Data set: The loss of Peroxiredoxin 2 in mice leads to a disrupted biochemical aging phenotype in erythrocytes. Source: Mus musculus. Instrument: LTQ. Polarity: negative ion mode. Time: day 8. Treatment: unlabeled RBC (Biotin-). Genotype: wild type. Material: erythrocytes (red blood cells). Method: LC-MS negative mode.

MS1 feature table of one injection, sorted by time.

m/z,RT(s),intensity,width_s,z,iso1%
316.4,7,1.7e3,5,-,-
156.4,9,2.3e3,5,-,-
120.3,9,2.8e3,9,-,-
300.7,13,1.5e3,6,-,-
244.4,13,1.4e3,6,-,-
222.4,24,1.8e3,13,-,-
295.0,26,1.5e3,11,-,-
195.0,31,4.6e3,5,-,-
287.0,32,3.1e3,5,-,-
590.8,32,1.7e3,2,-,-
572.9,32,1.4e3,4,-,-
796.5,32,3.7e3,2,-,-
604.8,33,3.8e3,2,-,-
805.1,33,2.6e3,2,-,-
380.1,33,2.5e3,2,-,-
552.9,33,1.7e3,3,-,-
270.6,33,1.4e3,4,-,-
369.0,33,3.1e3,6,-,-
389.0,33,2.2e3,2,-,-
324.9,33,2.1e3,5,-,-
363.1,33,1.9e3,2,-,-
194.2,33,1.7e3,5,-,-
432.8,34,8.6e3,2,-,-
422.2,34,3.5e3,3,-,-
309.0,34,3.2e3,2,-,-
483.0,34,3.0e3,4,-,-
716.5,34,2.9e3,2,-,-
270.3,34,1.4e3,3,-,-
173.1,34,1.5e4,3,-,-
370.9,34,1.4e4,2,-,-
352.9,34,1.0e4,2,-,-
275.1,34,6.4e3,3,1,16
358.9,34,4.2e3,3,-,-
556.5,34,3.0e3,2,-,-
579.1,34,2.6e3,4,-,-
334.9,34,2.3e3,3,-,-
538.3,34,1.8e3,3,-,-
289.1,35,9.9e3,4,-,-
524.9,35,2.1e3,3,-,-
403.1,35,1.8e3,3,-,-
338.2,35,5.9e3,3,-,-
297.3,35,2.6e3,5,-,-
216.1,35,1.8e3,4,-,-
364.1,36,9.1e3,4,-,-
187.1,36,8.7e3,4,-,-
386.8,36,8.0e3,2,-,-
674.5,36,6.1e3,3,-,-
451.7,36,4.8e3,5,-,-
436.1,36,4.7e3,3,-,-
211.1,36,3.7e3,4,-,-
452.7,36,3.6e3,2,-,-
534.6,36,3.0e3,3,-,-
622.6,36,2.8e3,3,-,-
468.6,36,2.7e3,3,-,-
333.8,36,2.4e3,3,-,-
484.1,36,2.3e3,2,-,-
478.6,36,1.5e4,3,-,-
552.8,36,1.2e4,3,-,-
382.8,36,1.2e4,3,-,-
558.5,36,9.7e3,3,-,-
484.5,36,5.4e3,3,1,20
674.1,36,3.9e3,2,-,-
372.9,36,3.5e3,3,-,-
288.2,36,2.9e3,4,-,-
210.2,36,2.7e3,3,-,-
782.8,36,2.3e3,3,-,-
528.9,36,2.1e3,3,-,-
262.2,36,2.0e3,3,-,-
632.5,36,1.9e3,3,-,-
472.5,36,1.5e3,2,-,-
562.5,36,1.3e4,2,-,-
490.6,36,1.0e4,2,-,-
134.2,36,1.0e4,4,-,-
650.4,36,9.8e3,2,-,-
603.2,36,5.5e3,2,-,-
660.4,36,5.3e3,2,-,-
461.9,36,5.1e3,2,-,-
480.6,36,5.0e3,3,-,-
548.9,36,4.4e3,3,-,-
889.0,36,3.9e3,3,-,-
118.1,36,3.8e3,3,-,-
680.8,36,3.1e3,3,-,-
676.2,36,2.8e3,2,-,-
470.7,36,2.8e3,2,-,-
718.4,36,2.8e3,2,-,-
438.6,36,2.6e3,3,-,-
756.2,36,2.5e3,1,-,-
154.3,36,2.5e3,3,-,-
356.1,36,2.2e3,3,-,-
290.1,36,2.1e3,3,-,-
533.8,36,2.0e3,5,-,-
693.0,36,1.9e3,4,1,44
871.9,36,1.5e3,2,-,-
498.8,36,1.5e3,3,-,-
502.4,36,1.4e3,3,-,-
894.9,36,1.4e3,2,-,-
701.5,37,1.3e4,2,1,26
424.8,37,1.2e4,4,-,-
284.9,37,1.2e4,4,-,-
560.5,37,1.2e4,3,-,-
799.4,37,7.3e3,2,-,-
620.5,37,6.2e3,2,-,-
216.9,37,5.7e3,2,-,-
426.1,37,4.9e3,3,-,-
748.5,37,4.2e3,2,1,31
576.7,37,4.1e3,3,-,-
791.1,37,4.0e3,2,-,-
402.5,37,3.4e3,3,-,-
582.1,37,3.3e3,2,-,-
782.5,37,3.2e3,2,-,-
300.2,37,2.3e3,3,-,-
303.2,37,2.3e3,2,-,-
608.6,37,2.3e3,3,-,-
554.9,37,2.2e3,4,-,-
631.6,37,1.8e3,3,-,-
995.6,37,1.8e3,2,-,-
580.1,37,1.8e3,4,1,48
680.4,37,1.8e3,4,-,-
772.6,37,1.7e3,2,-,-
234.3,37,1.5e3,4,-,-
327.0,37,1.3e4,5,-,-
282.3,37,8.4e3,2,-,-
522.8,37,7.4e3,3,-,-
782.0,37,4.0e3,4,-,-
629.2,37,2.9e3,4,-,-
744.6,37,2.3e3,4,-,-
526.5,37,2.2e3,2,-,-
553.9,37,1.8e3,2,-,-
840.7,37,1.8e3,2,-,-
841.6,37,1.5e3,2,-,-
876.9,37,1.5e3,4,-,-
398.1,37,1.4e3,2,-,-
565.1,38,1.3e4,5,1,31
904.5,38,1.0e4,2,1,60
531.7,38,3.8e3,2,-,-
600.1,38,2.7e3,2,-,-
727.7,38,2.7e3,3,-,-
647.4,38,2.6e3,2,-,-
345.1,38,2.4e3,2,-,-
336.1,38,2.0e3,3,-,-
626.8,38,2.0e3,4,-,-
399.2,38,1.5e3,2,-,-
733.8,38,1.4e3,2,-,-
694.7,38,1.4e3,4,-,-
341.6,38,1.5e4,2,-,-
147.1,38,1.4e4,4,-,-
306.1,38,1.1e4,2,-,-
306.9,38,4.8e3,2,-,-
174.1,38,4.7e3,5,-,-
293.7,38,4.1e3,3,-,-
172.1,38,3.8e3,5,-,-
549.9,38,3.3e3,4,-,-
373.6,38,2.3e3,2,-,-
401.0,38,2.2e3,4,-,-
274.2,38,1.7e3,4,-,-
238.2,38,3.8e3,4,-,-
349.2,38,2.0e3,2,-,-
354.1,39,1.1e4,2,-,-
170.0,39,9.5e3,2,-,-
243.3,39,7.8e3,3,-,-
176.1,39,5.5e3,2,-,-
385.1,39,2.7e3,1,-,-
160.1,39,5.8e3,3,-,-
114.1,39,4.4e3,2,-,-
678.9,39,2.6e3,2,-,-
514.2,40,1.5e4,2,-,-
200.0,40,1.5e4,2,-,-
148.1,40,1.2e4,4,-,-
190.2,40,1.1e4,2,-,-
209.0,40,1.6e4,1,-,-
248.9,40,9.2e3,3,-,-
310.6,41,1.6e4,1,-,-
838.4,41,1.4e4,2,-,-
381.8,41,1.4e4,3,-,-
300.7,41,1.3e4,3,-,-
275.0,41,1.2e4,5,-,-
181.1,41,9.4e3,4,-,-
103.1,41,8.8e3,1,-,-
288.9,41,1.6e4,5,-,-
497.9,41,1.6e4,3,-,-
147.1,41,1.5e4,6,-,-
697.5,41,1.5e4,2,-,-
406.8,41,1.4e4,7,-,-
731.1,41,1.4e4,3,-,-
920.5,41,1.3e4,3,-,-
698.5,41,1.3e4,3,-,-
669.7,41,1.2e4,2,-,-
586.9,41,1.2e4,2,-,-
131.1,41,1.2e4,7,-,-
890.0,41,1.0e4,3,-,-
202.1,41,9.0e3,3,-,-
560.5,41,1.6e4,5,-,-
630.2,41,1.6e4,4,-,-
702.9,41,1.6e4,3,-,-
676.8,41,1.4e4,4,-,-
845.0,41,1.4e4,3,-,-
818.5,41,1.4e4,3,-,-
780.3,41,1.4e4,4,-,-
587.5,41,1.3e4,4,-,-
707.7,41,1.3e4,5,-,-
130.1,41,1.3e4,3,-,-
651.9,41,1.2e4,3,-,-
942.3,41,1.2e4,3,-,-
320.6,41,1.2e4,4,-,-
757.8,41,1.1e4,5,-,-
165.1,41,1.1e4,4,-,-
385.9,41,1.0e4,4,-,-
783.4,41,1.0e4,4,-,-
789.1,41,1.0e4,2,-,-
936.8,41,8.7e3,3,-,-
118.4,42,1.6e4,3,-,-
802.0,42,1.6e4,3,-,-
716.6,42,1.5e4,4,-,-
646.9,42,1.5e4,4,-,-
509.9,42,1.5e4,3,-,-
689.6,42,1.5e4,3,-,-
620.9,42,1.4e4,5,-,-
484.0,42,1.4e4,6,-,-
700.4,42,1.4e4,4,-,-
313.9,42,1.4e4,5,-,-
866.0,42,1.4e4,3,-,-
737.7,42,1.3e4,5,-,-
671.0,42,1.3e4,5,-,-
427.0,42,1.2e4,5,-,-
741.0,42,1.2e4,4,-,-
811.6,42,1.2e4,4,-,-
863.7,42,1.2e4,3,-,-
729.9,42,1.1e4,3,-,-
851.0,42,1.1e4,3,-,-
739.6,42,1.0e4,3,-,-
827.1,42,1.0e4,4,-,-
755.8,42,9.9e3,5,-,-
794.3,42,9.5e3,4,-,-
297.9,42,1.6e4,2,-,-
225.2,42,1.5e4,3,-,-
691.9,42,1.5e4,4,-,-
713.9,42,1.5e4,5,-,-
281.1,42,1.4e4,6,-,-
762.9,42,1.4e4,5,-,-
882.0,42,1.4e4,3,-,-
909.5,42,1.3e4,4,-,-
697.1,42,1.2e4,3,-,-
319.7,42,1.2e4,6,-,-
796.1,42,1.1e4,3,-,-
776.6,42,1.1e4,3,-,-
258.9,42,1.1e4,3,-,-
840.3,42,1.0e4,3,-,-
483.0,42,9.2e3,3,-,-
287.9,42,9.1e3,4,-,-
773.8,42,8.6e3,4,-,-
167.1,43,1.6e4,6,-,-
700.0,43,1.6e4,4,-,-
435.9,43,1.3e4,6,-,-
580.7,43,1.3e4,2,-,-
413.1,43,1.2e4,3,-,-
754.8,43,1.2e4,3,-,-
706.6,43,1.2e4,4,-,-
867.9,43,1.1e4,4,-,-
718.6,43,1.1e4,2,-,-
784.5,43,1.1e4,4,-,-
886.4,43,1.1e4,2,-,-
847.4,43,1.1e4,2,-,-
578.0,43,1.0e4,4,-,-
763.5,43,9.8e3,5,-,-
208.0,43,9.0e3,3,-,-
139.1,43,8.5e3,17,-,-
534.7,43,1.6e4,3,-,-
559.8,43,1.4e4,2,-,-
804.8,43,1.3e4,3,-,-
159.1,43,1.3e4,10,-,-
855.5,43,1.3e4,3,-,-
771.7,43,1.2e4,3,-,-
925.8,43,1.2e4,3,-,-
821.8,43,1.1e4,4,-,-
756.5,43,9.9e3,5,-,-
462.9,43,8.8e3,2,-,-
474.0,44,1.4e4,6,-,-
514.9,44,1.4e4,3,-,-
518.1,44,1.4e4,3,-,-
675.9,44,1.3e4,3,-,-
502.1,44,1.2e4,2,-,-
808.6,44,1.2e4,4,-,-
519.2,44,1.1e4,2,-,-
681.5,44,1.0e4,2,-,-
829.5,44,9.4e3,3,-,-
667.0,44,8.7e3,2,-,-
361.7,44,8.5e3,2,-,-
550.8,44,8.2e3,3,-,-
508.9,44,8.1e3,3,-,-
108.1,44,7.7e3,41,-,-
227.2,44,7.5e3,5,-,-
528.3,44,7.2e3,2,-,-
403.7,44,6.9e3,3,-,-
291.1,44,1.3e4,3,-,-
921.6,44,1.3e4,4,-,-
531.0,44,1.2e4,2,-,-
836.4,44,1.1e4,3,-,-
382.8,44,9.6e3,2,-,-
262.0,44,7.7e3,2,-,-
155.1,44,1.0e4,4,-,-
541.3,44,9.2e3,2,-,-
169.1,44,6.9e3,3,-,-
338.1,45,5.2e3,3,-,-
217.0,45,4.6e3,2,-,-
235.0,45,4.3e3,2,-,-
427.6,45,9.5e3,3,-,-
257.1,45,6.7e3,1,-,-
465.9,45,6.5e3,1,-,-
102.2,45,4.9e3,8,-,-
238.0,45,4.0e3,2,-,-
220.1,46,9.5e3,3,-,-
214.1,46,8.4e3,3,-,-
249.1,46,8.0e3,3,-,-
341.8,46,6.0e3,3,-,-
304.2,46,4.0e3,1,-,-
358.1,46,2.5e3,2,-,-
389.4,46,2.2e3,4,-,-
154.2,46,1.5e4,3,-,-
377.1,46,8.5e3,3,-,-
131.1,46,8.1e3,13,-,-
182.2,46,4.8e3,1,-,-
278.2,46,3.7e3,2,-,-
409.2,46,2.7e3,3,-,-
390.3,46,2.6e3,3,-,-
317.4,46,5.5e3,2,-,-
416.2,46,5.4e3,2,-,-
181.0,46,4.6e3,5,-,-
176.0,46,4.1e3,2,-,-
383.9,46,2.7e3,3,-,-
316.1,46,1.8e3,3,-,-
114.2,47,1.2e4,3,-,-
401.1,47,3.9e3,2,-,-
140.1,47,3.1e3,6,-,-
298.1,47,2.7e3,3,-,-
198.2,47,2.6e3,3,-,-
437.0,47,2.3e3,3,-,-
316.6,47,1.9e3,4,-,-
332.1,47,1.5e3,3,-,-
431.5,47,1.6e3,2,-,-
352.2,47,1.5e3,2,-,-
363.4,47,1.4e3,2,-,-
142.1,48,2.5e3,4,-,-
320.6,48,1.4e3,3,-,-
501.4,48,5.5e3,3,1,50
330.6,48,1.9e3,15,-,-
547.1,48,1.4e3,4,-,-
242.4,49,2.1e3,3,-,-
272.4,49,1.7e3,4,-,-
244.1,49,8.4e3,2,-,-
266.0,49,5.0e3,3,-,-
326.0,49,4.4e3,3,-,-
495.0,49,3.0e3,3,-,-
414.9,49,2.7e3,2,-,-
542.0,49,2.0e3,2,-,-
230.1,50,1.6e4,3,-,-
264.0,50,1.2e4,3,1,25
276.0,50,7.6e3,3,-,-
196.1,50,4.2e3,4,-,-
216.9,50,3.9e3,3,-,-
327.2,50,3.2e3,4,-,-
395.8,50,2.6e3,1,-,-
747.2,50,1.6e3,4,-,-
302.1,50,1.6e3,5,-,-
455.0,50,1.4e3,3,-,-
175.0,50,1.1e4,3,-,-
259.8,50,3.9e3,4,-,-
333.2,50,1.9e3,3,-,-
363.5,50,1.7e3,3,-,-
250.4,50,1.4e3,4,-,-
366.3,51,1.4e3,5,-,-
611.2,52,1.5e3,2,-,-
360.1,52,1.6e3,3,-,-
643.0,53,2.8e3,4,1,63
321.1,53,1.7e3,2,-,-
643.1,53,3.6e3,3,1,49
543.8,54,2.3e3,6,1,45
350.4,55,1.4e3,3,-,-
275.3,55,1.6e3,2,-,-
536.2,55,1.5e3,3,-,-
316.3,56,2.2e3,2,-,-
194.1,56,1.9e3,7,-,-
328.4,56,1.8e3,4,-,-
296.1,56,1.6e3,5,-,-
238.3,56,1.4e3,4,-,-
248.0,57,8.0e3,2,-,-
144.4,57,5.9e3,7,-,-
347.8,57,3.6e3,3,1,26
224.1,57,3.0e3,3,-,-
204.0,57,2.9e3,3,-,-
237.8,57,2.0e3,3,-,-
280.4,57,1.6e3,4,-,-
299.3,57,1.6e3,5,-,-
340.3,57,1.5e3,2,-,-
804.2,57,1.4e3,3,1,44
364.1,57,3.9e3,3,1,21
202.0,57,3.9e3,3,-,-
466.6,57,2.5e3,2,-,-
235.0,57,1.7e3,4,-,-
247.1,58,2.6e3,3,-,-
285.3,58,1.4e3,5,-,-
